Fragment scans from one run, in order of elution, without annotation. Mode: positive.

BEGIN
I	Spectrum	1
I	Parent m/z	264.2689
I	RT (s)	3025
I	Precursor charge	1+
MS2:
  93.0900 / 6
  119.0988 / 2
  132.1688 / 100
  136.1689 / 2
  138.1354 / 11
  156.1923 / 5
  165.1974 / 16
  175.0539 / 4
  178.1831 / 14
  179.1505 / 15
  189.1267 / 2
  190.2061 / 22
  202.9322 / 13
  204.2480 / 65
  206.2078 / 3
  229.2192 / 15
END

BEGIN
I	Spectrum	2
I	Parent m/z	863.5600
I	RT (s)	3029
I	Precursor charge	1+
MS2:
  520.6265 / 9
  521.7352 / 25
  538.6224 / 3
  539.7451 / 9
  581.6154 / 2
  603.8302 / 10
  683.8875 / 3
  701.7703 / 3
  731.8112 / 7
  732.8658 / 19
  751.9041 / 3
  787.8605 / 2
  803.9590 / 3
  805.9125 / 5
  831.8477 / 5
  845.7994 / 100
  846.6923 / 3
END

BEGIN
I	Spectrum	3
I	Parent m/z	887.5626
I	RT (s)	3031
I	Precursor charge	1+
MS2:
  100.1083 / 12
  124.9002 / 11
  127.9711 / 12
  135.0319 / 12
  142.1250 / 12
  184.0731 / 88
  246.2040 / 13
  283.0190 / 45
  283.2653 / 22
  284.0299 / 14
  310.0531 / 15
  317.7698 / 13
  407.4364 / 13
  497.9051 / 12
  571.5094 / 18
  573.2901 / 13
  627.5339 / 100
  725.3646 / 15
  839.7035 / 14
  840.8737 / 13
END

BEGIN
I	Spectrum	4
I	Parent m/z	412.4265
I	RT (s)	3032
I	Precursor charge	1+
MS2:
  90.0914 / 3
  95.0855 / 2
  97.1012 / 3
  142.1225 / 4
  282.3154 / 15
  296.3315 / 4
  300.3259 / 100
  310.3464 / 2
  326.3406 / 2
  338.3764 / 7
  340.3619 / 2
  351.3607 / 2
  352.3949 / 3
  364.3940 / 3
  370.4044 / 7
  382.4044 / 7
  383.4077 / 5
  384.4113 / 5
  394.4043 / 18
END

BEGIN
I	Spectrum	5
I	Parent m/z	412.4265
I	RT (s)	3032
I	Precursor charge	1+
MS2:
  111.1486 / 6
  191.2156 / 9
  255.9452 / 5
  299.3210 / 6
  301.3445 / 49
  339.4135 / 13
  355.4274 / 41
  378.6573 / 10
  395.4657 / 100
END

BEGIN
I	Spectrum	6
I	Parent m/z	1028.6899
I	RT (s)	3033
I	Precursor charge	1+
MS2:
  470.3101 / 4
  521.7805 / 12
  522.6641 / 12
  523.7396 / 14
  524.7516 / 5
  532.6904 / 4
  538.7795 / 5
  627.8463 / 18
  683.9091 / 5
  685.9222 / 5
  844.0891 / 6
  848.9822 / 7
  866.8865 / 20
  890.1182 / 4
  901.2421 / 4
  915.9530 / 5
  916.9636 / 16
  968.0212 / 4
  971.0062 / 9
  982.3004 / 4
  984.1327 / 5
  996.5562 / 7
  997.1976 / 6
  1009.0175 / 4
  1010.1432 / 13
  1010.9498 / 100
  1012.1132 / 12
  1020.0778 / 4
END

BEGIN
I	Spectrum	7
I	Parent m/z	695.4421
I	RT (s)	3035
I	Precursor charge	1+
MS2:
  123.1155 / 4
  146.9801 / 5
  153.0909 / 7
  181.0871 / 4
  184.0732 / 100
  185.0767 / 24
  186.0780 / 14
  221.1518 / 4
  237.1475 / 6
  307.1095 / 5
  326.3061 / 4
  347.1781 / 6
  355.3745 / 6
  360.2762 / 4
  363.1710 / 21
  419.2336 / 11
  471.1926 / 30
  509.2471 / 7
  527.2554 / 34
  535.2951 / 10
  565.3484 / 11
  583.3173 / 78
  591.3582 / 13
  621.4089 / 16
  639.3796 / 68
  647.4203 / 7
  677.4883 / 4
  695.4378 / 16
END

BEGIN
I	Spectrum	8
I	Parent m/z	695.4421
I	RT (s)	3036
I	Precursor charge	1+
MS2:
  184.1962 / 4
  419.3233 / 2
  475.5094 / 3
  565.4446 / 4
  570.6138 / 3
  583.4950 / 6
  621.5970 / 7
  637.7955 / 2
  639.5621 / 58
  640.1958 / 4
  647.6242 / 100
  676.8753 / 4
  677.7562 / 14
  678.7848 / 2
END

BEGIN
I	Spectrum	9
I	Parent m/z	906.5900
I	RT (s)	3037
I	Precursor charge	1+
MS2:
  332.2548 / 8
  429.3080 / 18
  503.6864 / 10
  549.7219 / 7
  553.6490 / 9
  557.6805 / 7
  559.8856 / 13
  575.7074 / 8
  579.8866 / 10
  601.7051 / 33
  636.6843 / 8
  704.7472 / 10
  720.8011 / 33
  786.9271 / 7
  794.9576 / 11
  817.0200 / 7
  846.7363 / 25
  848.7634 / 32
  861.9843 / 10
  871.1112 / 13
  872.0980 / 10
  872.8562 / 8
  874.6069 / 11
  884.4534 / 13
  888.0449 / 20
  888.9552 / 100
  889.8971 / 25
  898.6473 / 9
END

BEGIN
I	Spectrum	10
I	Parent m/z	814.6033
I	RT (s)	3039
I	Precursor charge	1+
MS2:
  184.1284 / 44
  184.8832 / 4
  228.2311 / 3
  309.3839 / 3
  627.7389 / 13
  628.7284 / 19
  629.7555 / 100
  630.7812 / 3
  631.7027 / 3
  673.7673 / 3
  681.1688 / 2
  702.8400 / 8
  709.7006 / 3
  727.6562 / 2
  754.8069 / 3
  755.8505 / 5
  756.8632 / 9
  768.9196 / 2
  778.8883 / 2
  782.8907 / 3
  796.9537 / 23
  797.8888 / 3
  806.0640 / 3
END

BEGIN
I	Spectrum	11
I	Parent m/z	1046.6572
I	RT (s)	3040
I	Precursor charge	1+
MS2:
  498.4938 / 4
  499.5119 / 4
  884.9004 / 100
  885.9022 / 27
END

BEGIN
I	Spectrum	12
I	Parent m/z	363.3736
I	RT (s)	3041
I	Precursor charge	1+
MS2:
  99.0911 / 24
  109.1170 / 7
  123.1648 / 10
  137.1811 / 12
  139.1666 / 4
  149.0952 / 20
  165.1649 / 7
  175.2191 / 4
  191.2436 / 6
  193.1164 / 4
  235.2465 / 4
  237.2948 / 8
  247.1100 / 47
  253.2869 / 7
  263.3323 / 3
  271.3173 / 9
  291.3158 / 6
  303.3628 / 5
  307.2807 / 100
  308.2133 / 15
  346.4096 / 14
END

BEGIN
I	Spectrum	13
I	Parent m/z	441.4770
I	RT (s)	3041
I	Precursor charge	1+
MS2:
  95.0857 / 5
  111.0444 / 4
  123.1173 / 5
  137.1319 / 4
  142.0863 / 10
  149.0603 / 5
  175.1116 / 29
  189.1272 / 23
  203.1428 / 16
  217.1583 / 5
  231.1744 / 55
  271.2400 / 3
  273.2213 / 100
  276.8250 / 4
  289.1196 / 3
  299.3122 / 6
  327.3831 / 15
  343.8696 / 3
  395.4138 / 4
  423.4012 / 20
END

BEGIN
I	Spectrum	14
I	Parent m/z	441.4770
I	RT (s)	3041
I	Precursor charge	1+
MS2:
  189.1809 / 8
  231.2644 / 84
  232.0172 / 4
  273.3064 / 100
  274.1553 / 6
  407.6772 / 2
  411.6552 / 4
  422.6989 / 5
END

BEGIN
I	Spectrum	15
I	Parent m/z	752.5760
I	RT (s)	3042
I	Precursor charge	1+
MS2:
  124.9998 / 2
  146.9818 / 12
  184.0733 / 100
  547.4725 / 5
  569.4539 / 12
  693.4463 / 3
END

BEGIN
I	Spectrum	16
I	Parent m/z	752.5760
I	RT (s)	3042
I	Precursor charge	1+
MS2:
  184.1297 / 30
  569.6915 / 21
  693.0864 / 3
  693.7119 / 100
  694.8516 / 2
END

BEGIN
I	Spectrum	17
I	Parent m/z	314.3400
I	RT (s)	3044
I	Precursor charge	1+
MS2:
  98.1009 / 37
  111.0948 / 42
  116.9696 / 15
  126.8943 / 30
  136.0273 / 11
  158.8766 / 55
  166.0263 / 49
  190.9511 / 27
  197.0038 / 18
  201.1909 / 25
  202.1928 / 16
  215.2736 / 42
  220.1828 / 15
  257.2518 / 27
  257.8631 / 22
  258.7217 / 100
  262.2115 / 16
  270.9957 / 15
  271.9882 / 12
  272.7126 / 41
  274.1299 / 17
  279.1846 / 42
  298.2637 / 17
  300.2889 / 18
  304.2188 / 40
  311.1263 / 40
END

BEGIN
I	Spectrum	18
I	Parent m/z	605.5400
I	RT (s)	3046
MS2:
  135.1687 / 21
  149.1926 / 21
  191.0990 / 7
  322.3977 / 96
  323.3546 / 26
  324.3894 / 6
  493.4789 / 10
  529.7915 / 15
  530.8271 / 71
  531.8143 / 32
  545.7198 / 13
  547.8030 / 8
  548.9935 / 35
  549.7003 / 65
  559.7818 / 7
  569.7376 / 12
  573.8043 / 8
  586.7503 / 23
  587.7263 / 100
  588.7453 / 9
END

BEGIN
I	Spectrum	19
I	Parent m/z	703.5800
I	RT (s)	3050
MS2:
  184.1354 / 100
  520.7057 / 2
  685.6687 / 16
END

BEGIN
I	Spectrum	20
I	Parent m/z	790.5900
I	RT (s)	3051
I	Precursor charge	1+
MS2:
  184.1507 / 100
  185.1102 / 2
  577.8145 / 6
  603.7275 / 2
  604.8128 / 3
  605.7596 / 46
  649.7590 / 2
  731.7583 / 7
  732.7239 / 11
  755.7072 / 2
  771.9573 / 5
  772.9064 / 19
  773.7931 / 4
END

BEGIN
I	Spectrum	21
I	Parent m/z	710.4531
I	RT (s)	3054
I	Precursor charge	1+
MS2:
  103.0293 / 4
  103.9037 / 3
  112.8743 / 3
  120.9659 / 11
  164.0082 / 25
  164.8783 / 4
  184.0732 / 100
  185.0770 / 22
  255.9392 / 4
  311.2943 / 6
  334.2487 / 4
  365.6897 / 3
  504.5201 / 4
  517.5211 / 3
  547.4673 / 15
  569.4560 / 26
  597.6027 / 4
  645.9367 / 4
  647.4208 / 15
  656.8942 / 4
  667.4298 / 6
END

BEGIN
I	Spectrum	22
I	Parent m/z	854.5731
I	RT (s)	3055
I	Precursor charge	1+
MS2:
  184.1255 / 7
  498.3839 / 6
  569.5934 / 6
  575.7350 / 31
  577.0610 / 8
  577.8540 / 7
  585.7979 / 14
  588.6271 / 8
  603.8043 / 8
  605.8392 / 6
  627.8762 / 7
  639.2783 / 8
  669.4709 / 14
  695.6610 / 20
  700.6422 / 7
  712.6798 / 7
  737.7792 / 6
  739.1031 / 8
  741.8503 / 11
  742.8660 / 20
  758.5026 / 6
  778.7054 / 10
  794.9714 / 20
  796.7931 / 18
  821.0697 / 11
  822.9135 / 7
  836.8319 / 100
  837.7352 / 37
END

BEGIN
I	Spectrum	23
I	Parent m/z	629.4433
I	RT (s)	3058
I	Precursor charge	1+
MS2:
  265.2632 / 7
  271.2679 / 9
  484.8625 / 14
  485.6818 / 5
  489.6990 / 5
  513.6547 / 5
  516.5604 / 5
  517.6713 / 30
  542.5790 / 7
  543.6624 / 5
  552.9475 / 7
  553.8546 / 5
  554.9208 / 5
  566.8884 / 9
  568.8153 / 7
  569.6558 / 5
  571.5628 / 27
  572.6561 / 5
  573.6314 / 25
  583.1852 / 8
  583.9420 / 6
  592.8993 / 16
  593.7874 / 13
  594.6783 / 7
  596.8643 / 6
  599.8997 / 6
  610.8420 / 47
  611.8099 / 100
END

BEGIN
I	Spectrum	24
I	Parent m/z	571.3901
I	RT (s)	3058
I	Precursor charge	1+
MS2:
  277.2859 / 4
  311.3336 / 3
  371.4363 / 3
  424.6576 / 5
  426.6771 / 4
  438.6834 / 3
  442.5338 / 3
  449.5493 / 3
  454.6789 / 10
  457.6655 / 3
  470.7245 / 4
  501.5846 / 4
  507.6528 / 3
  511.8663 / 4
  512.6061 / 5
  513.6751 / 9
  514.5713 / 11
  515.5168 / 100
  516.5345 / 9
  525.6498 / 4
  529.0566 / 3
  535.8513 / 5
  541.6072 / 3
  543.7606 / 4
  552.7150 / 61
  553.7578 / 84
  554.7025 / 10
  562.6611 / 4
END

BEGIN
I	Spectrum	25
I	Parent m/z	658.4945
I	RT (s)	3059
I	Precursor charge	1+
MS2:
  294.3120 / 15
  322.3726 / 7
  459.5507 / 9
  495.6911 / 4
  527.7731 / 8
  546.6669 / 15
  557.7102 / 5
  571.0669 / 7
  571.7045 / 11
  583.8868 / 4
  584.8065 / 5
  598.7442 / 7
  599.8607 / 11
  600.7601 / 19
  601.8632 / 5
  602.6252 / 9
  612.0766 / 4
  612.9875 / 4
  613.7730 / 6
  621.8195 / 8
  623.2479 / 5
  623.9316 / 6
  626.7102 / 100
  627.7498 / 83
  628.9058 / 8
  639.8151 / 38
  640.7817 / 65
  641.6345 / 23
END

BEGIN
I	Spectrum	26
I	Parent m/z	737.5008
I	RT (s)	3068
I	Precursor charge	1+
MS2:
  184.1051 / 50
  185.1129 / 8
  257.2854 / 3
  548.7440 / 2
  551.9637 / 4
  552.7605 / 17
  596.6840 / 2
  639.7122 / 14
  677.6591 / 9
  679.6146 / 100
  680.6000 / 5
  681.6877 / 3
  691.7654 / 6
  701.8881 / 3
  709.8121 / 2
  719.0914 / 5
  719.7919 / 20
  720.8734 / 4
END

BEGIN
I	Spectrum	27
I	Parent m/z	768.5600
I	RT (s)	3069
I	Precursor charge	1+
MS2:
  184.1259 / 100
  185.1677 / 4
  195.2084 / 3
  361.3723 / 13
  379.3917 / 8
  386.4041 / 6
  405.4852 / 51
  485.7611 / 4
  488.5238 / 18
  502.5080 / 6
  503.5285 / 31
  528.5852 / 13
  585.6354 / 4
  626.7800 / 20
  627.7164 / 100
  647.6914 / 10
  679.6860 / 19
  680.7568 / 9
  681.6985 / 33
  708.6473 / 4
  709.5963 / 34
  710.6156 / 15
  722.7705 / 4
  723.7578 / 6
  733.8956 / 5
  749.7751 / 6
  750.7831 / 72
  751.9510 / 4
END

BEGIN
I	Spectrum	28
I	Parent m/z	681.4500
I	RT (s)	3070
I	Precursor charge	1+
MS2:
  264.2678 / 2
  494.2523 / 7
  495.2571 / 11
  496.2690 / 4
  497.2699 / 5
  549.3135 / 6
  550.3151 / 32
  551.3182 / 73
  552.3315 / 2
  553.3372 / 6
  606.3781 / 21
  607.3812 / 100
  663.4433 / 50
END

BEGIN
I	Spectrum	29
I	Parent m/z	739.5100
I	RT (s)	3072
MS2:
  184.1879 / 5
  185.1679 / 4
  475.5627 / 10
  597.7992 / 5
  598.7326 / 52
  603.9470 / 4
  641.7808 / 5
  648.6838 / 20
  679.8567 / 5
  680.7288 / 17
  681.7433 / 17
  693.8622 / 3
  720.9084 / 5
  721.9177 / 20
  722.5983 / 100
END

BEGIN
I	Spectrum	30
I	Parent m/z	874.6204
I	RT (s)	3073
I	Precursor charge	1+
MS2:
  195.0975 / 51
  196.2362 / 100
  581.6680 / 16
  603.7968 / 5
  604.8595 / 3
  605.8228 / 7
  634.5262 / 3
  679.6812 / 19
  680.7299 / 20
  689.8794 / 97
  691.0430 / 5
  722.8881 / 3
  742.9341 / 3
  744.6477 / 3
  757.0803 / 8
  757.8146 / 45
  761.8972 / 4
  762.8812 / 6
  787.7198 / 4
  814.0116 / 3
  815.9552 / 4
  816.8564 / 8
  828.9918 / 4
  839.1366 / 5
  840.0498 / 5
  856.0867 / 7
  856.8958 / 35
  857.8893 / 4
END

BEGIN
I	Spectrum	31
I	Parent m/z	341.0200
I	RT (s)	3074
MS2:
  91.0574 / 1
  95.0855 / 1
  310.9692 / 1
  324.9866 / 20
  326.9662 / 1
  341.0177 / 100
END

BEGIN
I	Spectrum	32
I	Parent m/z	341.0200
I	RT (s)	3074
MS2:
  83.0688 / 3
  135.1725 / 2
  151.0921 / 5
  311.7393 / 3
  323.3863 / 14
  324.3009 / 3
  325.1462 / 100
  326.3934 / 4
  327.2509 / 3
  331.9358 / 2
END

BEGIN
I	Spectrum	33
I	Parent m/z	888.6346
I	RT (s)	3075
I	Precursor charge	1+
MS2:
  212.0422 / 5
  287.2461 / 11
  565.7700 / 3
  577.6130 / 4
  578.8174 / 3
  587.8025 / 4
  603.8561 / 100
  604.7816 / 4
  605.9228 / 5
  607.8342 / 4
  628.9437 / 5
  629.8722 / 7
  679.6907 / 4
  680.7740 / 9
  704.8899 / 3
  757.8571 / 12
  758.8813 / 21
  776.8457 / 5
  777.9963 / 8
  829.1503 / 5
  830.0706 / 5
  831.9652 / 6
  844.9583 / 4
  856.0623 / 4
  857.7281 / 6
  871.0238 / 6
  871.9478 / 34
  872.9244 / 7
END

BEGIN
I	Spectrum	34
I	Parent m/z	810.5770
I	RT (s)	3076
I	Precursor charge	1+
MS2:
  184.1467 / 18
  208.1206 / 56
  346.4232 / 7
  454.4772 / 6
  528.4850 / 3
  539.6702 / 4
  546.5229 / 7
  577.7966 / 3
  603.8658 / 56
  622.7312 / 6
  623.6967 / 10
  625.7522 / 100
  643.8013 / 4
  649.7791 / 4
  650.7539 / 3
  651.7426 / 11
  652.7496 / 10
  668.7888 / 5
  669.7811 / 38
  679.7241 / 3
  698.8406 / 4
  712.8192 / 31
  723.7266 / 83
  736.8375 / 6
  755.0554 / 4
  764.8982 / 5
  792.9023 / 29
  793.8031 / 16
END

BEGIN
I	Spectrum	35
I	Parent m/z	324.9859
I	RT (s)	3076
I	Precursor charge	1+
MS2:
  111.1300 / 11
  211.1862 / 4
  213.1558 / 27
  214.8466 / 4
  231.0563 / 6
  249.3076 / 5
  251.7191 / 8
  267.3208 / 12
  269.1801 / 100
  269.9108 / 9
  279.2997 / 5
  280.3383 / 11
  281.2740 / 6
  288.2771 / 4
  309.2912 / 4
  310.0299 / 35
  311.2290 / 5
END

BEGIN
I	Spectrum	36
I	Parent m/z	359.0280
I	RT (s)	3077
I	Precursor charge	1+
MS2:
  95.0723 / 5
  96.9892 / 6
  114.1218 / 7
  137.0798 / 8
  149.1795 / 10
  151.1570 / 6
  177.1078 / 17
  219.2618 / 15
  237.0351 / 10
  243.2871 / 13
  271.2729 / 7
  277.2892 / 8
  280.3527 / 7
  295.3510 / 7
  299.3571 / 14
  326.9845 / 23
  329.9132 / 17
  332.1033 / 19
  337.4034 / 11
  340.4214 / 100
  341.3675 / 48
  342.3635 / 7
  343.2712 / 9
  344.9570 / 11
END

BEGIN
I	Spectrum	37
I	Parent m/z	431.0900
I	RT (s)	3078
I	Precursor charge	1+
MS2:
  149.0447 / 30
  150.0439 / 4
  151.0414 / 9
  167.0552 / 10
  169.0516 / 4
  201.1271 / 9
  202.1305 / 9
  225.0428 / 4
  227.0392 / 4
  326.9833 / 4
  341.0179 / 7
  342.0179 / 8
  343.0152 / 42
  344.9946 / 3
  359.0281 / 19
  360.0287 / 17
  361.0256 / 100
  431.0864 / 9
END

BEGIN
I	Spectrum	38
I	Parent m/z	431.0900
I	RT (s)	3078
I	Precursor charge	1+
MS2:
  201.2435 / 2
  202.1901 / 2
  341.2101 / 19
  342.2259 / 18
  343.1823 / 100
  343.8536 / 12
  361.2115 / 4
END

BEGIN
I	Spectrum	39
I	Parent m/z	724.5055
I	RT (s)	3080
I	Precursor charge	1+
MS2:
  184.0731 / 9
  185.0767 / 2
  493.2504 / 4
  495.2644 / 4
  549.3121 / 38
  551.3279 / 8
  605.3751 / 100
  607.3912 / 4
  623.3847 / 4
  661.4376 / 89
  679.4471 / 11
END

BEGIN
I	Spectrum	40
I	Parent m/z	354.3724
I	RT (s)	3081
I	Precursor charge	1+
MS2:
  103.0725 / 100
  175.1092 / 69
  175.9448 / 2
  192.1893 / 2
  267.2930 / 5
  279.2798 / 3
  319.3004 / 2
  337.3644 / 37
END

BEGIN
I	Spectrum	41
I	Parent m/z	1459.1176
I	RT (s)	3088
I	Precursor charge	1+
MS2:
  703.1910 / 3
  703.8272 / 50
  717.9491 / 3
  756.7665 / 79
  757.5298 / 2
  770.8179 / 9
  939.8645 / 100
END

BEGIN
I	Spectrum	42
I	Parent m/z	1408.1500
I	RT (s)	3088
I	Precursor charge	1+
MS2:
  685.8091 / 2
  686.7669 / 3
  703.8081 / 86
  704.7788 / 100
  705.7664 / 27
  717.7067 / 3
  718.8137 / 4
  886.8876 / 50
  887.8722 / 77
  888.8578 / 24
END

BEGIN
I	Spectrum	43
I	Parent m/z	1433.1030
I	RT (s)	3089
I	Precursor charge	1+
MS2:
  685.7729 / 3
  703.7432 / 55
  704.5419 / 2
  717.7566 / 3
  730.7247 / 80
  744.7378 / 9
  913.7998 / 100
  914.5856 / 4
END

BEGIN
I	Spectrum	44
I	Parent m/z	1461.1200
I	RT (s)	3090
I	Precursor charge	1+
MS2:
  703.7729 / 41
  704.7992 / 44
  705.7877 / 9
  717.8148 / 2
  718.9097 / 2
  730.7770 / 9
  731.8047 / 4
  756.7993 / 57
  757.7785 / 73
  758.7682 / 18
  770.7900 / 7
  771.8081 / 9
  772.9177 / 2
  939.9080 / 64
  940.8846 / 100
  941.8794 / 27
  1401.4877 / 2
END

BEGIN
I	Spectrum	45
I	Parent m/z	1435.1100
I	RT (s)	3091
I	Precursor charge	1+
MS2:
  685.8271 / 3
  686.9047 / 3
  703.7885 / 54
  704.7911 / 57
  705.7798 / 10
  717.7924 / 3
  718.8670 / 4
  730.7539 / 64
  731.7563 / 77
  732.7454 / 19
  744.7500 / 8
  745.7708 / 9
  834.9163 / 2
  913.2585 / 7
  913.9358 / 79
  914.8536 / 100
  915.8109 / 32
END

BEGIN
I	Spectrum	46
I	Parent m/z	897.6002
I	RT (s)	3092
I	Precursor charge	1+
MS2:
  323.3422 / 13
  336.2707 / 13
  338.3926 / 16
  500.7290 / 18
  517.5107 / 16
  559.4265 / 17
  587.8142 / 14
  589.9343 / 28
  604.6294 / 30
  619.3818 / 19
  638.7960 / 14
  687.7456 / 14
  703.9087 / 73
  708.6647 / 16
  711.7670 / 27
  756.9083 / 100
  780.8756 / 50
  785.1592 / 42
  810.1207 / 16
  820.9360 / 13
  822.2144 / 13
  823.8239 / 16
  840.0963 / 13
  862.2603 / 37
  869.8914 / 14
  879.0581 / 15
  879.7960 / 94
  880.4094 / 33
END

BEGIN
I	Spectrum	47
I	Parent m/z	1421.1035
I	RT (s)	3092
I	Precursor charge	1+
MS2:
  685.8627 / 3
  702.8097 / 3
  703.8254 / 60
  718.7131 / 80
  732.7755 / 9
  886.9526 / 2
  901.8380 / 100
  902.7463 / 4
END

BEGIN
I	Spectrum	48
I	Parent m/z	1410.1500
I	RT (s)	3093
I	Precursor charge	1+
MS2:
  124.9996 / 5
  184.0731 / 100
  185.0767 / 23
  186.0775 / 12
END

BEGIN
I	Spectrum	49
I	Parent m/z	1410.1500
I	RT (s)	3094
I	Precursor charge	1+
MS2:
  686.8058 / 3
  687.8231 / 3
  703.7646 / 35
  704.7949 / 95
  705.7792 / 100
  706.7593 / 52
  707.7631 / 10
  718.9355 / 5
  719.8060 / 4
  886.9553 / 16
  887.9062 / 53
  888.9158 / 73
  889.8712 / 58
  890.8119 / 12
  1391.5093 / 2
END

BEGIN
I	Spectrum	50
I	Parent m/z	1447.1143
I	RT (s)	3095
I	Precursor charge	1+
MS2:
  703.7995 / 56
  717.7974 / 4
  743.8624 / 3
  744.7958 / 80
  745.6898 / 3
  758.7889 / 9
  927.8390 / 100
  928.7860 / 2
END

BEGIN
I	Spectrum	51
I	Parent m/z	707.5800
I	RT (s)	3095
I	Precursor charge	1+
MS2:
  124.9997 / 3
  184.0732 / 100
  185.0768 / 48
  186.0776 / 49
  187.0809 / 11
  188.0822 / 2
END

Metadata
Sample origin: Homo sapiens
MS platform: LTQ Orbitrap Velos
Time: 24 h
Method: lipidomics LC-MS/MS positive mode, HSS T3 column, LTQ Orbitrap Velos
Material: primary human airway epithelial cells
Treatment: mock infection
Data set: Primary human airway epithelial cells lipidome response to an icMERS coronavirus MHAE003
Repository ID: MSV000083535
